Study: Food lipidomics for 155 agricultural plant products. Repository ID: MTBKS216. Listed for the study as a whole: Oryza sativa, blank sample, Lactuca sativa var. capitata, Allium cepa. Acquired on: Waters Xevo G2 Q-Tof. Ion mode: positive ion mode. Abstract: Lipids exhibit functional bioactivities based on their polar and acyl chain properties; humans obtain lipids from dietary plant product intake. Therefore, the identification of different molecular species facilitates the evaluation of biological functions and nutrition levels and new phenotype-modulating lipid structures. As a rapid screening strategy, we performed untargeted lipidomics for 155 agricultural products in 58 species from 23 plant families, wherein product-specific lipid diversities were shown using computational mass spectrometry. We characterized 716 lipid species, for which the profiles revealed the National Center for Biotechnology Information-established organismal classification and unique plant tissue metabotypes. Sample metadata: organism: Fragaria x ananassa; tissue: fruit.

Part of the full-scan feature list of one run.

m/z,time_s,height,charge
988.916,618,6.0e2,1
114.090,618,2.9e2,-
1012.935,618,2.7e2,-
1052.982,618,4.7e2,-
977.917,618,4.7e2,-
963.929,618,3.7e2,-
896.787,618,2.4e2,-
794.778,618,2.4e2,-
1077.971,618,2.4e2,-
1004.816,618,2.4e2,-
894.744,619,5.1e2,-
151.124,619,4.9e2,-
1076.981,619,4.8e2,-
1052.942,619,3.5e2,1
937.879,619,3.4e2,-
824.779,619,2.7e2,-
1031.935,619,2.5e2,-
114.096,619,2.5e2,-
1000.897,619,6.3e2,-
450.346,619,2.8e2,-
978.906,619,2.5e2,-
170.128,619,1.0e3,-
892.740,619,3.8e2,-
900.779,619,2.6e2,-
963.907,620,7.6e2,-
1011.938,620,3.1e2,-
1013.903,620,4.1e2,-
155.120,620,3.9e2,-
884.857,620,3.4e2,-
1030.938,620,3.4e2,-
171.152,620,2.7e2,-
301.213,620,5.3e2,-
937.871,620,2.6e2,-
1003.937,620,9.4e2,-
130.158,620,2.9e2,-
989.917,621,6.9e2,-
963.883,621,5.6e2,-
975.861,621,3.9e2,-
427.373,621,3.6e2,-
156.140,621,3.0e2,-
